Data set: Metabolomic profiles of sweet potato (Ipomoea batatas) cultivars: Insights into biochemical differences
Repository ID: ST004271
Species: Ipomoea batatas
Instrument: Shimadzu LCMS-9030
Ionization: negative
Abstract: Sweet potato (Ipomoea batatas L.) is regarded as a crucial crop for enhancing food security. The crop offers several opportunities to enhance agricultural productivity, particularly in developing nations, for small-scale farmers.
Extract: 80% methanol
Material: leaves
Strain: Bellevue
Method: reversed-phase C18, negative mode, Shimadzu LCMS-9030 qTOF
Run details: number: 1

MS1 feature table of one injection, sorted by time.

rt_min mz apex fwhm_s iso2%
2.80 641.152 1.1e3 20 -
2.81 357.120 1.8e3 11 -
2.81 505.147 1.6e3 8 -
2.84 353.146 1.3e3 7 -
2.84 525.123 1.1e3 7 -
2.84 409.076 1.8e3 8 -
2.84 571.129 1.4e3 8 -
2.84 485.131 2.5e3 7 -
2.84 484.104 2.2e3 14 -
2.84 803.227 1.6e3 23 -
2.88 515.142 2.3e3 26 -
2.88 353.200 1.8e3 3 -
2.90 422.079 2.7e3 9 -
2.90 411.047 2.4e3 8 -
2.90 443.058 1.6e3 6 -
2.90 697.196 1.2e3 5 -
2.91 717.167 1.4e3 10 -
2.91 353.306 1.0e3 2 -
2.91 353.515 1.4e3 2 -
2.91 353.552 1.0e3 1 -
2.91 586.043 1.4e3 10 -
2.91 353.678 1.4e3 2 -
2.91 413.045 9.8e2 5 -
2.92 696.188 1.3e3 10 -
2.92 353.221 3.5e3 7 -
2.92 407.008 1.1e3 8 -
2.93 473.040 1.6e3 16 -
2.93 353.732 1.2e3 2 -
2.93 708.376 2.1e3 1 -
2.93 437.044 1.4e3 8 -
2.93 708.953 1.4e3 2 -
2.94 452.006 1.5e3 17 -
2.94 751.148 1.2e3 16 -
2.94 708.409 1.2e3 1 -
2.94 353.949 9.6e2 1 -
2.94 695.185 3.6e3 12 -
2.94 353.554 1.2e3 2 -
2.95 708.330 2.4e3 3 -
2.95 708.028 1.4e3 1 -
2.95 729.319 2.3e3 2 -
2.95 707.515 1.3e3 1 -
2.95 353.990 1.0e3 1 -
2.95 353.368 9.3e2 3 -
2.96 707.348 3.2e3 7 -
2.96 353.650 1.2e3 2 -
2.96 533.131 1.0e3 10 -
2.96 353.597 1.3e3 2 -
2.96 708.578 1.1e3 2 -
2.96 354.056 8.8e2 2 -
2.97 729.331 1.4e3 2 -
2.97 391.046 1.1e3 8 -
2.97 707.546 9.5e2 5 -
2.97 707.673 9.0e2 2 -
2.98 353.557 1.7e3 4 -
2.98 353.695 1.7e3 3 -
2.98 708.632 1.5e3 1 -
2.98 709.325 1.5e3 4 -
2.98 708.062 1.0e3 1 -
2.98 708.097 8.8e2 1 -
2.98 191.141 1.9e3 1 -
2.98 707.619 1.5e3 2 -
2.98 729.305 1.2e3 3 -
2.98 709.116 1.4e3 3 -
2.98 708.932 1.1e3 3 -
2.99 708.032 2.2e3 2 -
2.99 708.410 1.4e3 1 -
2.99 708.089 2.0e3 2 -
2.99 353.363 1.5e3 2 -
2.99 707.606 1.5e3 2 -
3.00 707.460 2.0e3 2 -
3.00 353.953 1.9e3 2 -
3.00 353.595 1.3e3 1 -
3.01 435.070 3.4e3 26 -
3.01 707.767 1.4e3 2 -
3.01 353.401 1.2e3 2 -
3.01 465.074 1.1e3 10 -
3.01 708.962 1.2e3 3 -
3.02 353.697 1.1e3 1 -
3.02 707.635 1.3e3 2 -
3.02 710.121 1.0e3 2 -
3.03 707.979 1.8e3 2 -
3.03 353.368 1.4e3 2 -
3.03 708.444 1.3e3 3 -
3.03 531.116 1.1e3 10 -
3.03 707.897 1.1e3 2 -
3.03 723.125 1.4e3 15 -
3.04 707.659 1.5e3 2 -
3.04 353.923 1.4e3 18 -
3.04 708.732 1.0e3 1 -
3.04 708.043 1.6e3 2 -
3.04 708.103 1.1e3 2 -
3.05 707.513 2.2e3 2 -
3.05 707.865 1.9e3 3 -
3.05 436.074 9.7e2 20 -
3.06 708.321 2.9e3 3 -
3.06 708.455 2.0e3 1 -
3.06 707.481 1.8e3 2 -
3.06 707.944 1.5e3 2 -
3.06 729.343 1.5e3 21 -
3.06 453.012 1.2e3 30 -
3.06 708.707 1.1e3 1 -
3.06 389.065 1.1e3 27 -
3.06 710.092 9.4e2 4 -
3.06 353.554 1.7e3 2 -
3.07 708.939 2.3e3 2 -
3.07 191.138 2.0e3 2 -
3.07 707.648 1.6e3 2 -
3.07 708.058 1.3e3 2 -
3.07 709.533 1.1e3 3 -
3.07 391.046 9.8e2 6 -
3.07 353.663 8.7e2 3 -
3.08 707.911 2.0e3 2 -
3.08 355.230 9.4e2 2 -
3.08 707.747 2.2e3 12 -
3.08 353.658 1.9e3 1 -
3.08 709.559 1.6e3 1 -
3.08 732.173 1.5e3 20 -
3.09 707.817 3.5e3 4 -
3.09 353.622 1.1e3 8 -
3.09 745.139 3.3e3 23 -
3.09 353.697 1.1e3 2 -
3.10 709.308 1.6e3 6 -
3.10 354.540 1.1e3 19 -
3.10 710.121 1.8e3 1 -
3.10 354.277 1.7e3 23 -
3.10 354.411 1.6e3 14 -
3.10 353.663 1.4e3 1 -
3.10 708.676 1.3e3 1 -
3.10 353.769 1.1e3 4 -
3.10 708.737 9.0e2 3 -
3.11 708.835 2.1e3 10 -
3.11 709.087 2.0e3 6 -
3.11 707.579 2.4e3 2 -
3.11 746.141 1.2e3 23 -
3.11 354.168 1.0e3 4 -
3.11 367.068 2.1e3 25 -
3.11 710.058 1.3e3 2 -
3.12 707.941 2.8e3 5 -
3.12 708.019 2.4e3 13 -
3.12 709.331 2.4e3 3 -
3.12 708.866 2.2e3 13 -
3.12 353.363 1.9e3 7 -
3.12 353.430 1.1e3 13 -
3.12 707.779 2.5e3 2 -
3.12 708.309 2.1e3 2 -
3.12 721.164 1.9e3 21 -
3.12 354.326 1.7e3 18 -
3.13 695.187 1.0e3 5 -
3.13 710.597 9.4e2 5 -
3.14 708.646 1.3e3 7 -
3.14 355.307 9.1e2 7 -
3.14 708.057 1.9e3 1 -
3.14 353.833 1.8e3 4 -
3.14 709.451 1.3e3 13 -
3.14 709.812 9.7e2 4 -
3.14 707.687 9.1e2 8 -
3.14 353.390 1.9e3 6 -
3.14 354.345 1.6e3 8 -
3.14 707.710 1.3e3 10 -
3.14 368.073 8.6e2 13 -
3.15 708.903 3.1e3 9 -
3.15 708.457 2.7e3 6 -
3.15 708.082 2.5e3 7 -
3.15 708.769 2.4e3 7 -
3.15 353.555 2.2e3 7 -
3.15 708.521 1.7e3 5 -
3.15 354.302 1.6e3 22 -
3.15 354.433 1.4e3 15 -
3.15 354.186 1.3e3 21 -
3.15 715.170 1.1e3 24 -
3.15 707.528 1.4e3 4 -
3.15 354.032 1.4e3 11 -
3.15 707.809 2.3e3 4 -
3.15 708.112 2.3e3 7 -
3.15 353.761 1.5e3 2 -
3.15 354.484 1.2e3 16 -
3.15 707.453 1.2e3 9 -
3.16 707.846 2.7e3 7 -
3.16 354.366 1.6e3 15 -
3.16 707.491 1.4e3 5 -
3.16 707.415 1.2e3 9 -
3.16 353.989 1.2e3 4 -
3.16 353.443 1.2e3 16 -
3.16 353.289 1.2e3 7 -
3.16 709.700 1.1e3 5 -
3.16 706.174 2.8e3 16 -
3.16 707.648 2.0e3 5 -
3.16 708.551 1.8e3 8 -
3.16 708.334 3.8e3 2 -
3.16 353.814 1.2e3 10 -
3.16 708.707 1.2e3 6 -
3.16 354.514 1.2e3 12 -
3.16 355.206 1.1e3 23 -
3.16 354.660 1.1e3 16 -
3.16 709.909 1.1e3 3 -
3.16 744.631 8.8e2 21 -
3.16 710.366 8.7e2 4 -
3.17 353.458 1.6e3 10 -
3.17 353.579 1.5e3 3 -
3.17 354.690 1.1e3 12 -
3.17 709.957 1.1e3 6 -
3.17 354.813 9.1e2 16 -
3.18 354.209 2.5e3 25 -
3.18 354.390 1.5e3 21 -
3.18 727.172 1.7e3 15 -
3.18 709.560 1.4e3 2 -
3.18 707.431 1.2e3 5 -
3.18 709.663 1.1e3 13 -
3.18 708.489 2.2e3 10 -
3.18 708.048 1.9e3 6 -
3.18 353.510 1.8e3 2 -
3.18 353.679 1.7e3 4 -
3.18 709.493 1.7e3 6 -
3.18 708.737 9.3e2 5 -
3.19 353.486 2.3e3 19 -
3.19 708.804 2.2e3 11 -
3.19 680.140 1.9e3 9 -
3.19 353.946 1.6e3 6 -
3.19 707.879 1.5e3 8 -
3.19 354.458 1.3e3 20 -
3.19 354.720 1.1e3 18 -
3.19 709.124 2.4e3 3 -
3.19 709.534 1.8e3 3 -
3.19 353.190 2.9e3 12 -
3.19 708.583 2.0e3 5 -
3.19 707.993 1.9e3 7 -
3.19 353.305 1.5e3 5 -
3.19 354.747 1.3e3 5 -
3.19 453.060 1.2e3 7 -
3.19 193.061 1.1e3 17 -
3.19 353.897 1.0e3 12 -
3.19 710.060 9.8e2 5 -
3.19 354.840 8.9e2 19 -
3.20 709.368 2.3e3 13 -
3.20 353.416 2.2e3 3 -
3.20 707.612 1.8e3 9 -
3.20 707.124 1.2e3 2 -
3.20 354.255 1.2e3 22 -
3.20 708.395 3.4e3 6 -
3.20 353.600 2.8e3 10 -
3.20 708.934 1.9e3 6 -
3.20 191.138 1.3e3 4 -
3.20 710.139 1.2e3 3 -
3.21 353.698 1.8e3 7 -
3.21 353.330 1.8e3 10 -
3.21 708.615 1.7e3 4 -
3.21 353.967 1.2e3 2 -
3.21 353.651 1.1e3 3 -
3.21 710.311 1.0e3 5 -
3.21 659.161 3.8e3 10 -
3.21 729.305 1.6e3 5 -
3.21 709.408 1.5e3 13 -
3.21 191.149 1.3e3 12 -
3.21 354.634 1.0e3 12 -
3.21 723.178 8.8e2 19 -
3.21 709.055 3.4e3 5 -
3.21 354.232 1.9e3 23 -
3.21 325.093 1.9e3 18 -
3.22 707.906 2.2e3 5 -
3.22 708.060 9.6e2 2 -
3.22 709.092 2.8e3 2 -
3.22 353.788 1.6e3 10 -
3.22 708.515 1.5e3 1 -
3.22 708.134 1.5e3 5 -
3.23 708.678 1.3e3 4 -
3.23 385.078 1.2e3 19 -
3.23 351.073 2.8e3 24 -
3.23 353.364 1.8e3 5 -
3.23 709.305 1.7e3 2 -
3.24 353.834 1.5e3 2 -
3.24 709.790 1.1e3 2 -
3.24 709.069 3.5e3 1 -
3.24 579.142 1.8e3 9 -
3.24 709.531 1.2e3 2 -
3.25 465.076 1.0e3 15 -
3.25 352.077 9.9e2 14 -
3.25 708.449 2.0e3 2 -
3.25 707.550 1.1e3 5 -
3.25 710.124 1.1e3 2 -
3.26 707.680 1.7e3 2 -
3.26 709.053 1.4e3 1 -
3.26 443.084 2.1e3 25 -
3.26 707.468 2.1e3 2 -
3.26 353.919 1.6e3 1 -
3.26 707.639 9.8e2 5 -
3.26 379.545 9.0e2 21 -
3.27 708.375 1.6e3 3 -
3.27 707.952 1.2e3 2 -
3.27 707.599 1.0e3 3 -
3.27 353.404 9.8e2 1 -
3.27 353.650 1.4e3 2 -
3.27 708.094 1.5e3 2 -
3.27 353.637 1.2e3 2 -
3.27 708.477 1.0e3 3 -
3.28 391.045 1.0e3 7 -
3.29 353.772 1.7e3 2 -
3.29 707.446 9.7e2 2 -
3.29 707.909 1.0e3 2 -
3.29 707.730 9.7e2 2 -
3.29 708.956 1.1e3 2 -
3.29 437.043 1.1e3 9 -
3.30 353.510 9.6e2 3 -
3.30 391.048 9.5e2 2 -
3.30 707.481 9.2e2 4 -
3.30 707.423 1.0e3 1 -
3.30 353.221 3.5e3 7 -
3.30 806.222 2.5e3 9 -
3.31 819.230 1.8e3 6 -
3.31 707.465 1.5e3 2 -
3.31 413.045 1.0e3 9 -
3.31 708.119 1.1e3 2 -
3.31 789.201 1.1e3 4 -
3.31 422.079 2.5e3 10 -
3.31 353.429 1.6e3 1 -
3.31 353.018 1.3e3 1 -
3.32 443.058 1.8e3 8 -
3.32 411.047 2.2e3 10 -
3.32 807.225 1.1e3 8 -
3.33 353.423 9.7e2 1 -
3.33 353.538 1.6e3 1 -
3.33 376.073 1.6e3 7 -
3.33 519.113 1.4e3 6 -
3.33 527.142 1.1e3 5 -
3.33 833.202 9.9e2 5 -
3.34 611.160 3.3e3 6 -
3.34 591.116 1.0e3 8 -
3.34 487.104 1.5e3 6 -
3.35 554.120 9.8e2 3 -
3.35 353.334 9.0e2 1 -
3.36 504.145 1.3e3 6 -
3.36 728.154 3.4e3 7 -
3.36 416.084 1.0e3 10 -
3.36 612.159 1.0e3 3 -
3.36 353.521 9.9e2 3 -
3.37 841.206 3.3e3 5 -
3.37 642.157 8.9e2 6 -
3.37 753.195 8.6e2 4 -
3.38 467.159 3.1e3 7 -
3.38 411.128 1.2e3 4 -
3.38 509.131 3.0e3 5 -
3.38 287.056 1.4e3 6 -
3.38 636.143 8.7e2 3 -
3.39 443.193 3.0e3 5 -
3.39 641.154 2.3e3 6 -
3.40 609.148 2.7e3 5 -
3.40 427.089 1.8e3 5 -
3.40 413.167 9.4e2 8 -
3.40 459.152 1.3e3 5 -
3.41 329.091 2.3e3 8 -
3.41 383.008 2.6e3 6 -
3.41 610.151 1.3e3 5 -
3.41 695.185 3.5e3 4 -
3.41 515.141 1.9e3 4 -
3.42 594.141 3.7e3 4 -
3.42 337.093 1.7e3 5 -
3.42 627.158 2.5e3 6 -
3.42 409.076 1.6e3 5 -
3.42 709.159 1.1e3 3 -
3.42 307.082 8.8e2 3 -
3.43 342.092 2.7e3 4 -
3.43 465.105 1.9e3 7 -
3.43 467.131 1.0e3 3 -
3.43 431.215 8.9e2 4 -
3.43 643.166 1.6e3 5 -
3.43 367.067 8.6e2 6 -
3.44 447.094 1.3e3 4 -
3.44 841.241 2.0e3 4 -
3.44 523.122 1.4e3 4 -
3.44 819.237 1.4e3 4 -
3.44 387.048 1.3e3 4 -
3.44 383.045 1.1e3 10 -
3.44 385.071 1.1e3 4 -
3.44 449.204 9.9e2 8 -
3.44 710.160 8.9e2 1 -
3.44 352.070 1.3e3 3 -
3.44 391.065 1.2e3 4 -
3.44 358.063 1.2e3 4 -
3.45 377.055 3.6e3 4 -
3.45 579.150 3.4e3 3 -
3.45 353.199 3.0e3 2 -
3.45 499.147 2.1e3 3 -
3.45 403.063 1.3e3 4 -
3.45 383.099 9.1e2 12 -
3.45 245.082 1.4e3 3 -
3.45 336.081 1.1e3 4 -
3.45 501.118 3.0e3 6 -
3.45 207.051 2.6e3 3 -
3.45 449.109 2.4e3 4 -
3.45 651.158 2.0e3 5 -
3.45 683.184 1.3e3 4 -
3.46 487.147 3.6e3 6 -
3.46 297.062 2.0e3 3 -
3.46 469.136 1.2e3 6 -
3.46 621.163 9.8e2 4 -
3.46 710.153 9.2e2 2 -
3.46 481.136 1.3e3 5 -
3.47 497.130 1.4e3 4 -
3.47 481.101 1.2e3 5 -
3.47 367.104 1.1e3 7 -
3.47 407.045 3.8e3 4 -
